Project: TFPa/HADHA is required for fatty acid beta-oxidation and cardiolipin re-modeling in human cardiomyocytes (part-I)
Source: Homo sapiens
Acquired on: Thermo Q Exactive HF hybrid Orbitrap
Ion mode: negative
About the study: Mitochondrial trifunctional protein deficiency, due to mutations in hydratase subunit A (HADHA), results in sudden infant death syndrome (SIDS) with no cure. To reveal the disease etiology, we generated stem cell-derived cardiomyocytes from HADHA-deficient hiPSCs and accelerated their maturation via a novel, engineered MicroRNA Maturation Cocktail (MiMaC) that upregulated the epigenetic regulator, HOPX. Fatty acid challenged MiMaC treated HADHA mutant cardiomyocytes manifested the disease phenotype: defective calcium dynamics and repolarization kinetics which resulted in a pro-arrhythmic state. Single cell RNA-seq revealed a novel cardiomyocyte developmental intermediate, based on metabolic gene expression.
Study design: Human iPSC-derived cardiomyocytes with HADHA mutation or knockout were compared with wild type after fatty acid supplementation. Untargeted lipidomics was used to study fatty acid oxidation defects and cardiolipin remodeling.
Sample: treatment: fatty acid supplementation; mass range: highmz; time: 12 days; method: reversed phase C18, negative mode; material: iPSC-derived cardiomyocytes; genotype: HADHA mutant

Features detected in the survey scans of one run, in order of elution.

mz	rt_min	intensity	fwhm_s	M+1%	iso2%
1873.919	4.61	2.8e4	4	79	-
1509.182	4.61	2.8e4	4	49	-
1874.413	4.61	2.8e4	1	-	-
1832.896	4.61	2.8e4	2	-	-
1415.060	4.61	2.7e4	4	84	72
1836.901	4.62	9.2e4	5	-	-
1804.907	4.62	7.1e4	4	-	-
1784.887	4.62	4.6e4	4	260	-
1806.402	4.62	2.8e4	4	-	-
1428.116	4.62	2.2e4	3	-	-
1780.413	4.62	2.2e4	3	-	-
1390.113	4.63	4.3e4	3	107	63
1843.419	4.63	1.3e5	4	-	-
1786.404	4.63	1.2e5	4	-	-
1777.892	4.63	1.1e5	3	-	-
1850.415	4.63	9.9e4	5	-	-
1836.408	4.63	9.7e4	5	-	-
1803.911	4.63	9.5e4	4	-	-
1425.606	4.63	9.2e4	3	132	45
1457.643	4.63	8.1e4	3	115	-
1454.147	4.63	8.1e4	4	-	-
1449.099	4.63	8.0e4	5	-	-
1427.115	4.63	7.6e4	3	-	-
1821.904	4.63	6.9e4	4	212	-
1805.406	4.63	5.7e4	4	-	-
1465.370	4.63	5.4e4	3	-	-
1871.914	4.63	4.4e4	4	83	-
1776.891	4.63	3.9e4	4	-	-
1858.918	4.63	2.9e4	4	-	-
1791.383	4.63	2.5e4	4	-	-
1453.619	4.63	2.5e4	3	-	-
1434.607	4.63	1.3e5	4	-	-
1843.918	4.63	9.8e4	4	57	-
1834.911	4.63	5.3e4	5	167	-
1856.418	4.63	5.1e4	4	130	-
1535.152	4.63	2.7e4	4	-	-
1827.904	4.63	2.5e4	3	-	-
1463.871	4.63	2.3e4	4	256	-
1870.411	4.63	2.2e4	3	159	-
1878.416	4.64	5.2e4	5	180	-
